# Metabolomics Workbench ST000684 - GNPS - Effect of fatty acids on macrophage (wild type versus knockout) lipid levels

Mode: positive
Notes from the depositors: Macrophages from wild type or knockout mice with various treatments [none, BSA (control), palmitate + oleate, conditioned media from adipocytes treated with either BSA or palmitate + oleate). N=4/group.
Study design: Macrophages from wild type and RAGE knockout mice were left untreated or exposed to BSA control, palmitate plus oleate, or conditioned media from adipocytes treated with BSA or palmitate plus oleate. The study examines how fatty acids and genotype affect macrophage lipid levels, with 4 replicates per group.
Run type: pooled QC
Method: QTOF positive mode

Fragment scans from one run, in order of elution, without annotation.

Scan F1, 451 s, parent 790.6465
ProductMz | Abundance
:--- | :---
184.0737 | 19.0
185.0768 | 1.5
186.0786 | 1.1
264.2685 | 0.8
605.5506 | 17.9
610.5961 | 0.6
790.6372 | 100.0

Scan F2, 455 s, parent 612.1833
ProductMz | Abundance
:--- | :---
221.0842 | 5.3
268.9952 | 8.1
281.0523 | 4.4
311.2601 | 6.8
312.2591 | 10.5
313.2742 | 16.3
314.2751 | 14.7
315.2820 | 12.4
337.2752 | 4.2
338.2760 | 14.5
339.2853 | 13.7
340.2870 | 16.5
341.2940 | 14.7
355.0717 | 10.8
356.0744 | 5.7
357.0662 | 12.8
575.4901 | 5.8
576.4971 | 10.9
577.5116 | 100.0
595.5076 | 11.8
595.5436 | 5.7
612.1852 | 66.9

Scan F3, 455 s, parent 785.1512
ProductMz | Abundance
:--- | :---
184.0687 | 75.7
313.2824 | 16.3
389.3063 | 12.1
390.3235 | 12.1
464.4003 | 13.2
600.5086 | 22.5
600.5328 | 7.5
605.5881 | 37.7
623.6147 | 76.5
642.5944 | 7.8
644.5368 | 15.6
644.5770 | 15.6
644.5999 | 100.0
685.4511 | 8.0

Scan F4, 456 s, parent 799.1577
ProductMz | Abundance
:--- | :---
184.0724 | 12.1
630.6063 | 2.8
657.5771 | 15.3
658.5814 | 100.0
781.6348 | 3.3
781.6685 | 2.4
787.6683 | 7.1
788.6310 | 2.3
788.6639 | 6.2

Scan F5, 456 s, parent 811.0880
ProductMz | Abundance
:--- | :---
86.0996 | 3.3
146.9822 | 2.9
184.0725 | 49.0
626.5040 | 4.9
626.5454 | 3.0
626.5795 | 20.1
627.5870 | 64.9
628.5925 | 44.6
631.6401 | 2.2
648.6121 | 2.9
649.6552 | 2.1
652.5850 | 3.4
670.5905 | 14.3
750.5715 | 21.9
751.5775 | 88.5
752.5775 | 100.0
776.5659 | 4.5
776.6003 | 6.8
787.6697 | 78.3
787.7230 | 2.2
811.0903 | 3.2

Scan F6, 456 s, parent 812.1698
ProductMz | Abundance
:--- | :---
184.0720 | 100.0
626.5819 | 9.3
627.5308 | 56.6
627.5899 | 12.6
628.5939 | 13.3
629.5442 | 6.0
629.5780 | 7.3
652.5943 | 9.4
653.5995 | 8.5
654.6047 | 5.2
750.5673 | 22.0
751.5830 | 24.7
752.5797 | 21.2
753.5844 | 32.6
776.5934 | 25.0
777.5927 | 21.3
787.6657 | 74.2
788.6701 | 67.7
789.6890 | 7.8
809.6492 | 92.1
810.6477 | 96.5
812.1768 | 9.3

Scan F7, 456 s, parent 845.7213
ProductMz | Abundance
:--- | :---
184.0731 | 16.4
787.6689 | 100.0
845.7223 | 16.4

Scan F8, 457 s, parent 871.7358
ProductMz | Abundance
:--- | :---
184.0735 | 15.5
813.6829 | 100.0
814.6862 | 2.8
871.7366 | 13.9

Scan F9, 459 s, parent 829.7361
ProductMz | Abundance
:--- | :---
184.0724 | 19.4
185.0736 | 0.7
631.6270 | 0.9
648.6270 | 1.4
649.6327 | 9.9
666.6408 | 3.6
667.6415 | 25.8
769.5236 | 2.5
786.5585 | 1.0
811.6755 | 0.9
811.7275 | 0.8
813.6837 | 1.0
824.6509 | 0.6
829.7318 | 100.0

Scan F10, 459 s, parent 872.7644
ProductMz | Abundance
:--- | :---
184.0734 | 13.8
813.5795 | 4.5
813.6842 | 6.9
814.6884 | 100.0

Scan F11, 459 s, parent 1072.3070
ProductMz | Abundance
:--- | :---
207.0321 | 1.0
221.0841 | 2.3
223.0632 | 1.8
266.9992 | 3.7
281.0518 | 10.4
297.0828 | 2.3
341.0190 | 10.1
355.0706 | 31.1
371.1018 | 32.2
415.0376 | 2.2
429.0895 | 23.9
445.1209 | 24.7
503.1082 | 12.6
519.1393 | 5.2
577.1263 | 3.8
593.1592 | 1.1
799.1818 | 1.5
815.2156 | 1.7
1021.2412 | 2.1
1037.2725 | 26.0
1038.2701 | 1.2
1072.3076 | 100.0

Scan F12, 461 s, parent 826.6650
ProductMz | Abundance
:--- | :---
184.0731 | 11.6
683.5951 | 1.9
684.5981 | 3.9
685.6042 | 28.7
826.6591 | 100.0

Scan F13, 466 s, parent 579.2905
ProductMz | Abundance
:--- | :---
301.1413 | 100.0
579.2957 | 17.1

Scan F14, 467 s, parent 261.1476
ProductMz | Abundance
:--- | :---
98.9761 | 100.0
99.9792 | 40.7
102.9647 | 6.4
140.0042 | 29.7
141.0075 | 18.6
158.9873 | 7.9
159.0314 | 11.9
160.0022 | 17.8
160.0388 | 25.5
201.0553 | 13.3

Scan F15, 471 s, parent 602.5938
ProductMz | Abundance
:--- | :---
313.2731 | 52.7
314.2750 | 2.5
328.3230 | 2.6
329.3276 | 55.5
567.5560 | 100.0
585.5698 | 7.3
602.5953 | 36.9

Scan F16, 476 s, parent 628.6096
ProductMz | Abundance
:--- | :---
328.3235 | 3.1
329.3280 | 66.7
339.2898 | 60.2
340.2928 | 3.2
593.5720 | 100.0
611.5828 | 9.3
628.6063 | 37.0

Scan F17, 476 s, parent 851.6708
ProductMz | Abundance
:--- | :---
184.0728 | 6.5
423.3828 | 3.1
424.3874 | 4.6
578.5255 | 3.8
709.6092 | 4.3
710.6151 | 100.0
791.4555 | 4.3
791.4947 | 3.9
792.5979 | 7.7
816.6573 | 5.3

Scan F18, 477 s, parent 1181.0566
ProductMz | Abundance
:--- | :---
313.2737 | 32.1
339.2863 | 24.3
551.5021 | 47.8
569.4348 | 2.2
569.5239 | 3.7
577.5179 | 59.6
586.5042 | 3.7
586.5390 | 28.1
586.5825 | 2.1
595.5298 | 12.1
612.5557 | 100.0
617.5085 | 2.7
1181.0648 | 10.3

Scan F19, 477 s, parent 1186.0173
ProductMz | Abundance
:--- | :---
591.4937 | 35.7
617.5099 | 100.0
1186.0146 | 44.7

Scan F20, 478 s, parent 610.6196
ProductMz | Abundance
:--- | :---
59.0627 | 32.6
280.3238 | 21.7
298.3238 | 12.2
311.2562 | 26.0
313.2622 | 10.4
313.2820 | 16.6
315.1512 | 12.6
328.3329 | 23.5
339.2875 | 51.1
501.4836 | 10.6
543.5069 | 33.0
561.5229 | 18.2
561.5446 | 19.6
575.4557 | 11.3
575.5063 | 67.3
575.5426 | 48.1
577.5222 | 25.5
592.5687 | 30.6
592.6160 | 45.3
593.5280 | 100.0
593.5771 | 53.4
593.6160 | 11.5

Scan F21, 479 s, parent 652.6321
ProductMz | Abundance
:--- | :---
59.0635 | 2.1
250.2526 | 1.5
251.2414 | 1.1
268.2673 | 3.6
286.2730 | 5.6
304.2884 | 1.3
313.2664 | 0.6
339.2861 | 0.8
381.2948 | 1.8
547.4758 | 1.2
603.5351 | 1.8
603.5629 | 1.0
617.5221 | 0.8
617.5430 | 0.5
617.5663 | 0.6
617.6074 | 0.8
634.6144 | 11.6
635.5312 | 0.8
635.5639 | 0.6
635.5930 | 2.2
650.5272 | 0.5
652.6247 | 100.0

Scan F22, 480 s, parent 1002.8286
ProductMz | Abundance
:--- | :---
113.1330 | 2.8
149.0225 | 11.7
167.0347 | 2.3
261.1511 | 2.5
279.1609 | 9.3
313.2752 | 16.9
339.2902 | 13.5
391.2839 | 100.0
408.3074 | 3.1
575.4877 | 3.2
577.5221 | 56.5
595.5309 | 10.1
612.5564 | 56.5
623.4766 | 3.8
623.5093 | 2.5
643.5287 | 4.0
808.6632 | 2.6
944.6846 | 4.3
944.7151 | 4.3
984.7224 | 5.3
985.7515 | 5.4
1002.8393 | 17.9

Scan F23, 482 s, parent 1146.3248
ProductMz | Abundance
:--- | :---
221.0843 | 2.6
223.0631 | 1.5
266.9990 | 3.2
281.0508 | 9.0
295.1022 | 1.4
297.0819 | 2.3
341.0182 | 9.2
355.0699 | 26.9
371.1012 | 29.0
415.0370 | 2.0
429.0886 | 26.5
445.1203 | 23.5
503.1081 | 11.3
519.1390 | 5.6
577.1253 | 3.1
651.1412 | 2.1
741.1882 | 1.7
873.2006 | 1.3
889.2269 | 2.0
1095.2567 | 3.0
1111.2892 | 30.0
1146.3237 | 100.0

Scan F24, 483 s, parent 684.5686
ProductMz | Abundance
:--- | :---
73.0477 | 3.6
147.0653 | 6.6
207.0318 | 10.2
221.0842 | 21.0
222.0876 | 2.8
223.0632 | 2.4
266.9974 | 11.1
281.0509 | 11.4
295.1040 | 4.6
324.9840 | 4.0
341.0194 | 76.7
342.0192 | 15.1
355.0699 | 43.6
356.0685 | 10.1
400.9905 | 7.7
415.0364 | 2.3
429.0889 | 100.0
430.0906 | 26.5
475.0106 | 3.5
489.0497 | 5.9
682.0004 | 2.4
684.5672 | 87.5

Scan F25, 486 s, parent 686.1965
ProductMz | Abundance
:--- | :---
149.0239 | 3.6
167.0341 | 1.3
205.0847 | 1.5
207.0357 | 1.4
221.0849 | 2.5
279.1591 | 4.9
281.0587 | 1.5
282.0556 | 2.1
341.0180 | 7.3
342.0113 | 1.2
342.0253 | 1.2
343.0167 | 6.3
355.0714 | 4.6
356.0781 | 1.4
357.0676 | 4.4
391.2837 | 18.0
429.0885 | 3.6
429.1068 | 1.6
430.0931 | 4.5
431.0894 | 13.9
651.5742 | 1.2
686.2007 | 100.0

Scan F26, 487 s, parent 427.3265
ProductMz | Abundance
:--- | :---
86.0950 | 1.5
118.9223 | 1.0
121.0985 | 0.7
136.9302 | 1.9
162.9476 | 17.8
184.0739 | 2.2
185.1128 | 4.1
222.0216 | 4.7
264.2546 | 1.8
264.2744 | 10.9
295.2175 | 2.2
295.7051 | 2.2
376.3670 | 0.6
376.4026 | 0.6
406.3552 | 1.9
418.3234 | 27.3
418.8221 | 7.0
418.8382 | 2.0
427.3259 | 100.0

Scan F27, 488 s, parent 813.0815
ProductMz | Abundance
:--- | :---
125.0000 | 4.0
184.0725 | 100.0
207.9997 | 4.8
264.2772 | 2.9
341.3125 | 3.3
606.5330 | 3.7
627.5269 | 9.4
628.5359 | 80.0
632.6135 | 3.0
633.6277 | 9.8
633.6620 | 6.1
650.6102 | 3.1
650.6509 | 10.4
651.6447 | 21.5
651.6835 | 3.1
787.6149 | 5.9
794.6631 | 5.1
794.7112 | 2.6
795.6934 | 14.7
795.7298 | 6.4
796.5027 | 2.6
811.0822 | 6.4

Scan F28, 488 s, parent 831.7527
ProductMz | Abundance
:--- | :---
184.0728 | 17.2
468.4141 | 1.0
633.6414 | 1.4
650.6358 | 2.2
651.6442 | 15.2
668.6540 | 5.4
669.6529 | 38.9
831.7474 | 100.0

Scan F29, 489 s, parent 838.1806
ProductMz | Abundance
:--- | :---
653.5449 | 8.2
654.6137 | 27.7
655.6183 | 44.9
778.6065 | 41.6
779.6100 | 100.0
836.0067 | 3.2
838.1810 | 5.2

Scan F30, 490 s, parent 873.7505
ProductMz | Abundance
:--- | :---
184.0730 | 16.2
815.6987 | 100.0

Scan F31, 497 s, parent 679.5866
ProductMz | Abundance
:--- | :---
59.0613 | 1.2
343.0566 | 1.1
399.1082 | 1.8
455.1812 | 6.5
495.2728 | 0.6
511.2414 | 17.1
512.2537 | 0.8
551.3389 | 0.7
567.3054 | 8.7
607.3846 | 0.8
616.5909 | 0.6
623.3667 | 8.7
644.5491 | 1.2
663.4528 | 5.3
663.5312 | 1.0
679.5817 | 100.0

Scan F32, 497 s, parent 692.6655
ProductMz | Abundance
:--- | :---
59.0627 | 5.3
301.1396 | 13.5
302.1436 | 8.9
313.2727 | 2.1
314.2776 | 4.3
315.2768 | 2.0
392.3219 | 1.4
413.2667 | 28.3
414.2675 | 44.0
415.2787 | 1.3
418.3389 | 3.4
419.3487 | 2.5
577.5168 | 38.7
616.5989 | 2.5
657.5547 | 1.9
657.5778 | 4.7
657.6037 | 1.3
674.6263 | 1.4
674.6662 | 1.3
675.4966 | 1.4
675.5800 | 14.3
692.6643 | 100.0

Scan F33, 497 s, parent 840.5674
ProductMz | Abundance
:--- | :---
264.2649 | 4.0
265.2682 | 3.3
293.3003 | 4.3
371.2976 | 2.2
642.6478 | 4.8
654.5593 | 3.0
655.5620 | 100.0
656.6160 | 2.1
657.6301 | 9.4
658.6556 | 2.2
659.6531 | 4.9
660.6431 | 10.4
660.6787 | 2.9
678.6738 | 3.3
780.5923 | 2.3
781.6218 | 17.9
782.5693 | 4.1
822.7065 | 61.3
823.5586 | 6.9
840.5663 | 94.0

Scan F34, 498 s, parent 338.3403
ProductMz | Abundance
:--- | :---
59.0634 | 83.5
60.0659 | 15.6
60.0831 | 21.3
69.0728 | 2.2
88.1147 | 1.9
101.0611 | 2.0
111.1180 | 2.4
128.1073 | 2.0
139.1091 | 2.1
149.0211 | 6.2
158.9984 | 2.3
194.0958 | 2.5
196.1541 | 2.5
205.0857 | 5.2
256.2617 | 12.2
278.2281 | 2.3
279.1545 | 3.4
303.1873 | 2.4
321.3117 | 4.0
321.3272 | 2.4
338.3416 | 100.0

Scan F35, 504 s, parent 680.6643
ProductMz | Abundance
:--- | :---
59.0629 | 15.3
264.2667 | 1.4
381.2976 | 0.8
439.2072 | 1.1
495.2657 | 5.6
551.3312 | 6.2
604.6001 | 5.0
607.3885 | 10.0
622.6074 | 1.3
663.4521 | 30.3
664.4674 | 0.9
680.6644 | 100.0

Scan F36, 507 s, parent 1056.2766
ProductMz | Abundance
:--- | :---
266.9993 | 2.2
281.0508 | 3.6
341.0224 | 4.6
355.0703 | 13.2
371.0973 | 15.2
429.0897 | 8.2
445.1172 | 10.2
519.1354 | 3.2
579.5209 | 4.3
601.5145 | 1.3
602.4973 | 1.3
602.5357 | 3.0
603.5256 | 1.6
603.5588 | 2.8
604.5500 | 1.4
651.5203 | 2.9
651.5453 | 3.5
666.5887 | 1.3
670.6168 | 2.7
800.5097 | 3.0
1039.7761 | 4.6
1056.2740 | 100.0

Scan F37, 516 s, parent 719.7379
ProductMz | Abundance
:--- | :---
88.1119 | 31.1
184.0708 | 2.8
340.2881 | 3.2
420.2439 | 1.2
441.2853 | 1.8
441.3080 | 4.2
578.4993 | 2.6
578.5302 | 8.4
578.5488 | 6.4
579.5398 | 1.4
604.5361 | 26.2
605.5299 | 2.8
618.1883 | 3.2
618.6270 | 2.9
632.6304 | 12.3
651.6442 | 1.8
684.6018 | 3.0
684.6192 | 3.4
702.5243 | 2.3
702.5436 | 1.1
702.6224 | 1.1
719.7407 | 100.0

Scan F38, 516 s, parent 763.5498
ProductMz | Abundance
:--- | :---
59.0618 | 2.5
102.1278 | 1.2
184.0712 | 5.2
282.0576 | 1.2
283.0516 | 2.1
285.0433 | 3.5
343.1832 | 1.6
431.0791 | 1.0
432.0848 | 1.0
433.0859 | 2.4
506.1056 | 1.7
507.1320 | 2.0
508.1161 | 1.7
577.4814 | 1.4
577.5112 | 2.3
577.5303 | 2.9
578.5211 | 52.0
622.5928 | 2.0
622.6200 | 1.7
644.6400 | 1.3
681.5751 | 1.3
763.5583 | 100.0

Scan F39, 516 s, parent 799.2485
ProductMz | Abundance
:--- | :---
59.0635 | 6.3
71.0875 | 1.0
149.0201 | 2.8
150.0219 | 1.6
167.0392 | 0.9
171.1534 | 0.9
184.0705 | 5.1
208.0002 | 1.0
229.1435 | 0.8
279.1621 | 1.2
391.2805 | 8.2
392.2846 | 6.5
392.3061 | 2.0
525.4197 | 1.6
614.5259 | 4.3
636.6103 | 3.3
639.6088 | 1.7
781.6457 | 2.4
781.6918 | 2.2
781.7207 | 2.4
782.6462 | 1.5
799.2480 | 100.0

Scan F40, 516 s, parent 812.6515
ProductMz | Abundance
:--- | :---
184.0713 | 3.1
207.9972 | 6.7
264.2695 | 10.1
339.2900 | 2.2
341.3055 | 6.3
361.2680 | 1.8
392.2954 | 3.1
421.3656 | 5.1
423.3722 | 1.7
423.3968 | 2.0
448.3478 | 1.8
605.5612 | 1.8
614.6319 | 5.9
627.5311 | 77.9
628.5414 | 4.5
632.6318 | 18.0
650.6317 | 1.7
671.6257 | 2.5
671.6471 | 1.7
794.6837 | 44.6
795.7266 | 2.2
812.6595 | 100.0

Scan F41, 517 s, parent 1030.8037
ProductMz | Abundance
:--- | :---
339.2880 | 13.3
575.5065 | 2.2
577.5176 | 97.9
603.5344 | 8.7
605.5523 | 2.2
623.5063 | 4.3
651.5325 | 15.8
935.5712 | 2.3
995.7655 | 6.6
1013.7837 | 10.1
1030.7910 | 100.0

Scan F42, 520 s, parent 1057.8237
ProductMz | Abundance
:--- | :---
281.0503 | 7.9
339.2861 | 17.4
340.2916 | 8.9
341.0166 | 8.4
355.0661 | 30.6
356.0688 | 11.7
357.0664 | 11.3
371.0999 | 38.9
372.1010 | 17.3
373.0973 | 17.8
429.0871 | 14.6
430.0866 | 8.5
431.0843 | 8.9
445.1189 | 22.4
446.1207 | 12.9
447.1157 | 12.6
521.1335 | 4.2
603.5305 | 51.8
604.5359 | 85.5
1022.7877 | 6.2
1040.7921 | 16.4
1057.8175 | 100.0

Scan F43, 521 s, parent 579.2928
ProductMz | Abundance
:--- | :---
301.1404 | 100.0
579.2936 | 15.8

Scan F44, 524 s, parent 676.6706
ProductMz | Abundance
:--- | :---
325.2902 | 2.1
343.2989 | 12.3
389.3050 | 2.2
390.3094 | 4.0
391.3116 | 4.6
417.3355 | 40.2
419.3518 | 9.4
617.1805 | 3.1
641.5826 | 37.5
659.5964 | 100.0

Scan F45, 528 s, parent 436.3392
ProductMz | Abundance
:--- | :---
57.0763 | 3.1
59.0649 | 1.6
88.1142 | 8.1
102.1260 | 4.1
133.0883 | 1.2
149.0211 | 31.9
167.0232 | 3.9
167.0344 | 11.7
261.0415 | 17.3
275.1794 | 3.4
279.0597 | 5.1
279.1533 | 5.1
301.1361 | 5.3
375.9360 | 3.9
377.1305 | 40.1
391.2773 | 32.0
391.2967 | 19.9
419.2999 | 4.2
419.3360 | 12.5
419.3756 | 3.1
436.3423 | 100.0

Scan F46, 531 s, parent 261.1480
ProductMz | Abundance
:--- | :---
54.9913 | 5.7
98.9744 | 100.0
99.9756 | 39.2
140.0001 | 29.0
141.0067 | 33.7
141.0352 | 3.1
159.0106 | 13.0
159.0289 | 17.9
160.0008 | 3.3
174.1305 | 3.4
200.0620 | 10.9
201.0195 | 29.2
201.0574 | 11.0
242.9217 | 4.0
244.1453 | 16.1

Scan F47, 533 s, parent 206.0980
ProductMz | Abundance
:--- | :---
62.9398 | 4.5
88.0226 | 7.2
88.1160 | 5.4
103.9541 | 3.9
105.9566 | 17.5
147.0803 | 4.6
149.0212 | 52.6
150.0264 | 100.0
163.9709 | 2.4
164.1156 | 17.1
164.9540 | 84.9
164.9964 | 17.2
192.9566 | 10.6

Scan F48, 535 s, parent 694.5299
ProductMz | Abundance
:--- | :---
313.2743 | 6.1
339.2878 | 3.3
395.3527 | 6.8
407.2569 | 2.1
421.3652 | 6.6
423.3857 | 2.5
579.5325 | 100.0
632.6254 | 2.7
659.5935 | 30.5
677.5989 | 2.6
694.5354 | 22.2

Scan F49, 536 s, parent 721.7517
ProductMz | Abundance
:--- | :---
59.0624 | 1.7
88.1130 | 25.9
184.0723 | 0.8
268.3052 | 0.5
339.2923 | 2.2
340.2958 | 2.5
397.2743 | 2.7
421.3720 | 1.3
422.3693 | 3.5
451.2224 | 1.2
579.5220 | 0.9
580.5364 | 2.2
606.5448 | 3.4
616.6212 | 1.3
634.6516 | 10.9
686.6166 | 11.1
704.6136 | 1.8
704.6390 | 0.8
705.4984 | 0.9
721.7512 | 100.0

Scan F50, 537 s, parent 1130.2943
ProductMz | Abundance
:--- | :---
266.9982 | 1.4
281.0490 | 2.8
297.0823 | 0.8
341.0184 | 3.4
355.0699 | 11.5
371.1011 | 15.8
415.0365 | 0.6
429.0901 | 7.4
445.1203 | 11.5
503.1052 | 1.9
519.1388 | 2.2
1130.2963 | 100.0

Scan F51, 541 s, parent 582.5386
ProductMz | Abundance
:--- | :---
147.1180 | 2.1
161.1314 | 2.0
281.2448 | 28.6
301.1339 | 3.4
302.1404 | 6.4
303.1471 | 7.8
304.1488 | 5.3
309.2781 | 100.0
337.3085 | 37.0
533.5377 | 4.8
547.5367 | 3.4
547.5984 | 2.2
565.4948 | 2.1
565.5494 | 23.8

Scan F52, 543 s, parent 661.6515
ProductMz | Abundance
:--- | :---
301.1423 | 3.8
346.3367 | 6.2
360.3533 | 6.5
419.3492 | 2.7
626.6116 | 100.0
643.6151 | 5.7
644.6197 | 2.2

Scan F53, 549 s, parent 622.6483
ProductMz | Abundance
:--- | :---
88.1112 | 0.6
254.2868 | 0.7
264.2666 | 1.9
268.3003 | 11.5
286.3099 | 2.2
311.2915 | 1.7
338.3394 | 1.5
340.3572 | 0.6
354.3735 | 4.1
587.6105 | 1.7
604.6367 | 19.9
605.4861 | 0.6
605.5694 | 1.1
605.6224 | 11.9
622.6401 | 100.0

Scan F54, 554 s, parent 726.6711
ProductMz | Abundance
:--- | :---
69.0463 | 4.2
217.1955 | 2.5
335.1297 | 4.0
336.1339 | 4.8
363.2804 | 4.5
365.2654 | 2.7
408.3739 | 3.3
409.3724 | 4.3
409.3982 | 2.5
414.2605 | 3.1
441.4079 | 2.8
543.4933 | 4.1
585.5225 | 4.8
611.5412 | 3.6
628.5243 | 2.7
685.4352 | 3.5
691.6605 | 56.5
708.6724 | 3.1
709.5203 | 4.5
709.6265 | 4.4
709.6652 | 7.3
726.6755 | 100.0

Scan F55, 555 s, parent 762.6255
ProductMz | Abundance
:--- | :---
184.0723 | 2.5
577.5177 | 18.1
680.6211 | 100.0
702.6043 | 5.9
762.6193 | 63.6

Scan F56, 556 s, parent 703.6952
ProductMz | Abundance
:--- | :---
184.0723 | 37.8
255.2095 | 2.4
313.2337 | 1.2
313.2911 | 1.2
314.2812 | 1.2
339.3067 | 1.3
344.2579 | 1.6
361.2723 | 3.1
362.2761 | 7.7
384.3238 | 1.3
615.5986 | 2.1
643.6644 | 3.3
643.6868 | 4.3
671.6672 | 1.8
685.5468 | 2.2
685.6964 | 2.5
686.5827 | 1.3
686.6235 | 4.0
701.2941 | 1.8
701.4163 | 1.8
701.4623 | 1.8
703.6862 | 100.0

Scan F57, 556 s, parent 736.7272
ProductMz | Abundance
:--- | :---
59.0631 | 6.1
101.1083 | 2.1
179.0001 | 6.8
184.0752 | 3.3
431.2830 | 15.7
437.3599 | 2.6
439.3825 | 3.8
447.2825 | 2.3
463.3692 | 2.7
465.3926 | 2.6
519.4508 | 2.7
521.4420 | 2.8
551.5050 | 8.1
579.5356 | 1.9
603.5312 | 2.2
637.6746 | 2.3
683.5597 | 8.0
685.5061 | 1.8
701.5786 | 36.7
718.6223 | 2.4
719.5815 | 7.7
736.7229 | 100.0

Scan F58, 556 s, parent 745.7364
ProductMz | Abundance
:--- | :---
88.0710 | 16.5
88.1128 | 100.0
184.0716 | 16.6
259.2410 | 3.8
272.9295 | 3.9
599.5093 | 10.0
601.5049 | 14.3
604.5227 | 75.0
604.5469 | 74.6
605.5514 | 45.9
630.5733 | 8.8
641.6174 | 14.8
647.5018 | 17.8
647.5210 | 8.9
680.6496 | 9.1
685.6364 | 6.1
685.6605 | 9.2
703.4811 | 13.9
727.6221 | 12.6
727.6799 | 20.5
727.7173 | 12.6
728.5609 | 9.4

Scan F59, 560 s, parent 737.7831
ProductMz | Abundance
:--- | :---
59.0627 | 4.9
102.1280 | 33.9
179.0013 | 15.9
180.0020 | 7.6
431.2776 | 10.5
432.2871 | 21.1
552.5074 | 12.4
579.5358 | 22.0
618.6431 | 3.3
636.6635 | 30.3
660.6672 | 3.1
677.4563 | 3.3
684.5700 | 17.3
688.6677 | 8.4
702.5733 | 100.0
703.5760 | 4.3
719.6105 | 3.8
719.6851 | 3.7
720.5699 | 6.3
720.5941 | 12.8
720.6859 | 2.8
720.7290 | 4.6

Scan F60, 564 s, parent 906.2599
ProductMz | Abundance
:--- | :---
147.0654 | 0.6
207.0311 | 1.0
221.0843 | 3.2
266.9986 | 0.8
281.0510 | 3.7
295.1040 | 1.2
341.0176 | 4.8
355.0703 | 11.6
400.9865 | 0.6
415.0366 | 1.1
429.0884 | 17.8
503.1079 | 1.6
577.1220 | 0.5
651.1456 | 0.7
889.2289 | 1.3
906.2609 | 100.0

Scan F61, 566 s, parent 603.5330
ProductMz | Abundance
:--- | :---
121.0998 | 1.9
135.1154 | 1.8
149.1301 | 1.4
163.1516 | 2.0
175.1484 | 1.5
197.0805 | 30.1
211.0946 | 1.4
217.2018 | 1.3
229.1931 | 1.8
231.1032 | 1.8
237.1214 | 1.8
257.2198 | 1.3
263.1261 | 2.2
283.2401 | 1.3
337.2920 | 2.2
393.3544 | 2.5
507.3420 | 2.5
553.4227 | 1.6
571.3958 | 1.3
571.4310 | 4.7
585.4457 | 3.9
603.5352 | 100.0

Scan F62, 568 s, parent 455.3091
ProductMz | Abundance
:--- | :---
109.1005 | 2.8
135.1181 | 3.2
177.1435 | 4.5
181.0840 | 3.3
197.0813 | 36.8
203.1660 | 4.6
215.1023 | 3.8
219.1087 | 3.3
231.1009 | 2.9
231.2091 | 2.4
237.1128 | 2.5
238.9838 | 2.2
245.1189 | 3.9
251.1302 | 4.1
257.1207 | 2.6
285.1440 | 2.7
355.2367 | 2.4
395.1045 | 4.2
413.2599 | 2.6
414.2690 | 42.8
437.3106 | 8.5
455.3128 | 100.0

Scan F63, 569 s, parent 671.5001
ProductMz | Abundance
:--- | :---
121.1004 | 1.1
135.1174 | 0.9
149.1311 | 0.8
173.1298 | 1.2
175.1543 | 1.0
177.1625 | 0.9
197.0799 | 14.6
211.1006 | 0.8
301.1390 | 1.4
353.3089 | 1.1
393.2961 | 2.4
421.3908 | 0.8
425.2734 | 1.2
475.4309 | 1.6
551.5035 | 6.9
573.4891 | 5.5
589.4664 | 0.9
636.6070 | 0.9
639.4674 | 1.4
639.4861 | 1.0
653.4604 | 0.9
671.4921 | 100.0
